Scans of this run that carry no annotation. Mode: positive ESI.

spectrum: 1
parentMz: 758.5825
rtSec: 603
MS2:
(758.572 42)
(756.587 67)
(755.599 15)
(615.580 18)
(390.279 28)
(367.324 85)
(185.078 43)
(184.075 999)
(125.001 33)
(86.097 17)

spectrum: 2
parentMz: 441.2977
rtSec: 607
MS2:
(441.299 999)
(439.392 103)
(434.693 89)
(358.196 125)
(342.184 105)
(337.175 119)
(261.097 92)
(125.012 92)
(115.971 103)
(111.114 89)

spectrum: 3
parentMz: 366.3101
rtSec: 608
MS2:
(357.793 105)
(357.303 172)
(285.303 76)
(265.278 111)
(264.271 970)
(239.233 111)
(185.078 99)
(184.075 999)
(184.045 76)
(124.992 79)

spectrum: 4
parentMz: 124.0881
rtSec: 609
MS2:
(124.087 999)
(116.971 41)
(115.964 122)

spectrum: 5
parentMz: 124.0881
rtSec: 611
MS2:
(124.088 999)
(116.976 36)
(80.049 34)
(76.924 47)

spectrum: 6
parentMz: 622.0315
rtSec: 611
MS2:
(622.028 999)
(619.455 37)
(619.369 163)
(558.009 71)
(540.008 59)
(393.969 81)
(351.966 45)
(331.955 68)
(287.952 49)
(245.937 41)

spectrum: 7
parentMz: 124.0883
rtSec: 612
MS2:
(124.088 999)
(116.973 44)
(95.084 63)

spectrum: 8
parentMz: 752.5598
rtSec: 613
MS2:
(752.552 750)
(750.547 512)
(707.504 145)
(694.518 141)
(611.537 170)
(367.323 521)
(361.275 448)
(184.074 999)
(164.010 170)
(87.044 223)

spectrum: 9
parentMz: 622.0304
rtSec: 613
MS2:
(622.030 999)
(620.376 93)
(619.358 113)
(558.018 47)
(540.005 43)
(493.299 39)
(477.990 52)
(415.978 42)
(285.952 49)
(245.938 44)

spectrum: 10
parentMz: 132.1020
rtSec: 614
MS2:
(132.106 704)
(120.017 158)
(111.023 502)
(108.015 246)
(107.011 169)
(106.016 251)
(101.011 158)
(100.018 202)
(97.012 306)
(86.095 999)

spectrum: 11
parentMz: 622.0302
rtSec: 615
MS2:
(622.030 999)
(620.374 63)
(620.323 55)
(619.366 107)
(539.998 40)
(475.998 35)
(415.974 34)
(393.972 46)
(331.949 55)
(309.952 37)

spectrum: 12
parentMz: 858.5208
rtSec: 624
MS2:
(858.531 774)
(856.585 386)
(856.511 460)
(855.570 254)
(673.509 305)
(671.503 940)
(600.502 399)
(599.502 999)
(208.000 914)
(184.076 503)

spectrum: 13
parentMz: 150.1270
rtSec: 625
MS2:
(150.130 999)
(135.104 68)
(133.933 125)
(104.049 78)

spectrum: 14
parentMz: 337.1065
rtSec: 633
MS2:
(337.105 999)
(335.219 129)
(335.175 60)
(335.092 57)
(317.286 72)
(254.912 78)
(237.007 51)
(204.891 51)
(175.077 108)
(89.062 108)

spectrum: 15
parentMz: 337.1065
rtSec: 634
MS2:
(337.108 999)
(335.307 108)
(319.288 75)
(295.307 92)
(290.268 112)
(289.116 96)
(255.072 71)
(252.128 146)
(224.956 87)
(202.050 129)

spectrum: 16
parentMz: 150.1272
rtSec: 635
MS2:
(150.130 999)
(136.100 115)
(135.111 103)

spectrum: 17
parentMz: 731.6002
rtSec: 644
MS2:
(731.604 175)
(728.559 132)
(392.296 52)
(390.281 54)
(367.320 60)
(340.293 66)
(339.291 300)
(185.078 68)
(184.075 999)
(125.001 55)

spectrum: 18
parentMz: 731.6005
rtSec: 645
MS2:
(731.604 213)
(729.560 45)
(728.555 77)
(589.558 41)
(392.299 49)
(390.276 51)
(367.322 41)
(340.296 77)
(339.291 250)
(184.075 999)

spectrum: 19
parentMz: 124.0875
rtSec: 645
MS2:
(124.090 999)
(115.963 71)
(80.051 54)

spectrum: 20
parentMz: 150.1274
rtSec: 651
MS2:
(150.128 999)
(135.101 65)
(132.104 100)
(122.096 95)
(114.081 53)
(82.067 65)

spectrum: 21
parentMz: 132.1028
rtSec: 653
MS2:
(132.105 999)
(120.024 434)
(115.965 156)
(112.017 151)
(111.020 507)
(109.021 210)
(99.000 175)
(97.011 366)
(89.001 156)
(87.101 136)

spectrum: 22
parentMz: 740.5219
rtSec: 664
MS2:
(740.519 565)
(737.577 125)
(736.575 165)
(601.513 75)
(600.508 501)
(599.506 999)
(313.276 279)
(186.078 86)
(185.078 136)
(184.074 523)

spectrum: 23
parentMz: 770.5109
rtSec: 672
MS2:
(770.509 873)
(767.552 413)
(766.577 320)
(727.464 360)
(629.490 179)
(626.527 376)
(625.523 341)
(339.291 198)
(184.075 999)
(164.010 179)

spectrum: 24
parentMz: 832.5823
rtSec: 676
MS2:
(832.580 522)
(774.519 82)
(773.505 135)
(668.648 97)
(652.535 142)
(651.536 240)
(650.521 121)
(649.518 235)
(184.075 999)
(146.981 174)

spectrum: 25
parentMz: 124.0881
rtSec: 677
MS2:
(124.088 999)
(115.964 28)
(109.064 16)
(83.062 25)

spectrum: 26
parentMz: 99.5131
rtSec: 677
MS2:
(98.008 237)
(97.011 999)
(76.935 151)

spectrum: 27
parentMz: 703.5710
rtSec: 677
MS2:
(703.572 371)
(701.433 37)
(699.965 50)
(603.542 30)
(561.561 35)
(557.288 31)
(339.294 65)
(185.081 42)
(184.076 999)
(163.154 30)

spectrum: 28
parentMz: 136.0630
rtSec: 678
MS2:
(136.063 999)
(117.963 54)

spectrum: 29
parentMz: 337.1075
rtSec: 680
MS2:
(337.105 999)
(335.209 116)
(335.144 66)
(334.322 55)
(319.249 55)
(288.095 82)
(281.237 50)
(261.212 53)
(191.185 60)
(117.958 74)

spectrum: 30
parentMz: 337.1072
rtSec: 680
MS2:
(337.106 999)
(335.226 240)
(277.186 64)
(228.032 85)
(181.062 96)
(179.060 99)
(173.125 73)
(163.111 70)
(162.063 61)
(151.077 105)

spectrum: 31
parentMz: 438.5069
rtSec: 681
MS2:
(438.504 999)
(421.286 43)
(419.271 45)
(404.743 39)
(369.192 49)
(367.201 41)
(275.973 41)
(244.262 116)
(153.018 49)
(123.119 38)

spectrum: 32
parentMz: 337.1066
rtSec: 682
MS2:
(337.106 999)
(335.345 102)
(335.188 140)
(335.048 102)
(313.196 132)
(289.117 111)
(268.267 98)
(242.852 123)
(135.118 102)
(125.026 128)

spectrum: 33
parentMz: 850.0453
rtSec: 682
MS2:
(850.054 336)
(809.000 198)
(808.007 999)
(233.180 128)
(218.155 112)
(203.132 101)
(184.075 223)
(175.142 167)
(117.094 126)
(87.045 331)

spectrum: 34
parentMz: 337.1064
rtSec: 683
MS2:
(337.104 999)
(335.222 136)
(310.125 63)
(277.181 93)
(251.133 60)
(233.045 56)
(177.132 106)
(170.161 69)
(125.024 103)
(93.071 86)

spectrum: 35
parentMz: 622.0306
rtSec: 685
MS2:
(622.031 999)
(619.369 449)
(573.372 77)
(540.008 62)
(455.970 45)
(393.952 65)
(289.949 45)
(247.937 51)
(186.123 51)
(117.094 106)

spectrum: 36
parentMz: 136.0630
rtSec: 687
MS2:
(136.062 999)
(117.961 78)
(96.944 54)
(74.938 40)

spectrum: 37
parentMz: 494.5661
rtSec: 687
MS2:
(494.563 999)
(492.150 41)
(333.095 38)
(296.121 58)
(283.175 31)
(243.295 30)
(237.164 47)
(223.039 38)
(209.130 30)
(145.089 46)

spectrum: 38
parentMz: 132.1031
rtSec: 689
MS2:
(132.105 999)
(120.027 231)
(120.013 156)
(119.023 128)
(116.054 100)
(111.021 475)
(109.022 100)
(100.017 234)
(88.004 81)
(86.096 743)

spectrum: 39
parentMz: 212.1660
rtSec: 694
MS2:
(212.164 967)
(171.191 79)
(169.068 84)
(155.186 97)
(151.160 63)
(136.061 215)
(130.089 999)
(130.062 73)
(106.060 76)
(83.083 76)

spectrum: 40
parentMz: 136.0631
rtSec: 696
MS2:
(136.062 999)
(119.071 110)
(119.038 86)

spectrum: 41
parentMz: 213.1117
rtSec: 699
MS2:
(213.113 999)
(195.124 124)
(137.127 158)
(131.090 109)
(130.085 415)

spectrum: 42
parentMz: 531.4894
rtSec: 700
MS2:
(531.488 999)
(528.486 22)
(527.067 12)
(519.923 20)
(487.804 13)
(483.987 11)
(466.134 13)
(411.992 10)
(403.205 12)
(166.097 18)

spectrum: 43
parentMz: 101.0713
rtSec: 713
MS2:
(101.073 999)
(99.005 133)

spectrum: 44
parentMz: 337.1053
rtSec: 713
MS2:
(337.106 999)
(335.310 152)
(335.216 68)
(331.911 64)
(123.115 72)
(89.058 120)

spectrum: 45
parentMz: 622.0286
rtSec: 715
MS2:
(622.031 999)
(620.421 48)
(620.371 177)
(619.367 490)
(607.385 61)
(527.372 54)
(203.133 68)
(200.123 93)
(145.090 55)
(87.044 155)

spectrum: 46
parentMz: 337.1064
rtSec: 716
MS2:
(337.109 999)
(335.302 92)
(335.219 263)
(335.159 75)
(335.120 103)
(319.280 79)
(318.200 82)
(317.169 110)
(288.088 89)
(124.079 96)

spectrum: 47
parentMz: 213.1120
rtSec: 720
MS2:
(213.110 529)
(167.047 77)
(163.070 102)
(130.087 999)
(97.099 73)

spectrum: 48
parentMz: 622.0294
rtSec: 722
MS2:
(622.028 999)
(620.372 200)
(619.368 435)
(573.374 94)
(415.972 89)
(393.969 95)
(289.943 60)
(288.997 56)
(285.959 48)
(117.094 57)

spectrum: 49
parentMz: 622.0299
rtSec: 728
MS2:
(622.026 999)
(620.366 268)
(619.372 553)
(618.906 99)
(618.617 110)
(574.358 84)
(573.364 168)
(558.010 89)
(333.961 81)
(290.934 76)

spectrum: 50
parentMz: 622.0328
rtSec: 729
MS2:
(622.028 999)
(620.378 172)
(619.598 65)
(619.442 82)
(619.370 595)
(618.595 65)
(540.008 67)
(311.947 60)
(285.952 60)
(245.937 104)

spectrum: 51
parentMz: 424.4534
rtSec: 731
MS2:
(424.453 999)
(422.361 32)
(410.194 18)
(242.280 18)
(228.138 20)
(214.995 19)
(202.211 29)
(200.203 39)
(132.843 20)
(116.987 26)

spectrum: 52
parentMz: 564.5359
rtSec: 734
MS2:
(561.328 54)
(548.534 45)
(547.528 218)
(546.523 572)
(528.513 43)
(281.274 30)
(280.264 156)
(263.259 184)
(262.255 999)
(250.255 118)

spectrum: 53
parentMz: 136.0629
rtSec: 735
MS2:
(136.089 41)
(136.064 999)
(136.020 110)
(135.069 39)
(135.036 58)
(134.977 43)
(134.953 32)
(134.841 35)

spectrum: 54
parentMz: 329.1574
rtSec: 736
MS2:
(329.160 999)
(327.141 190)
(304.691 300)
(283.154 230)
(281.899 140)
(263.888 380)
(262.901 230)
(261.900 140)
(230.897 150)
(160.912 150)

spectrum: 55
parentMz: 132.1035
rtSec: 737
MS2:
(132.104 999)
(121.968 383)
(120.026 419)
(117.958 243)
(115.967 238)
(111.024 192)
(109.021 440)
(91.967 155)
(88.005 166)
(86.097 689)

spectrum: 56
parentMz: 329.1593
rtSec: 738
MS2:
(329.157 999)
(327.166 90)
(286.910 107)
(283.150 107)
(281.920 67)
(263.864 60)
(244.884 63)
(230.890 74)
(202.991 74)
(91.058 99)

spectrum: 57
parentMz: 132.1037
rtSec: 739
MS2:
(132.104 489)
(121.966 165)
(120.023 211)
(115.966 247)
(106.014 160)
(98.006 155)
(97.010 448)
(88.004 155)
(87.100 175)
(86.095 999)

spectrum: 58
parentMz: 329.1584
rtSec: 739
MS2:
(329.159 999)
(327.217 138)
(305.061 105)
(286.916 142)
(283.151 178)
(281.906 271)
(235.902 109)
(230.898 113)
(161.122 138)
(97.069 109)

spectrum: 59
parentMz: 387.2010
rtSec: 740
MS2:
(387.204 999)
(385.320 82)
(385.262 619)
(385.156 59)
(384.732 93)
(344.907 52)
(344.255 63)
(338.344 48)
(323.980 78)
(315.062 65)

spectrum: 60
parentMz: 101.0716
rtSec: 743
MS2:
(101.071 999)
(98.009 46)

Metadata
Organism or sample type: Mus musculus
Acquired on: Bruker impact HD (Q-TOF)
Sample: material: maternal brain; time: embryonic day 17.5
Title: Maternal and fetal metabolites during MIA (mouse) Streptomycin/control E17.5
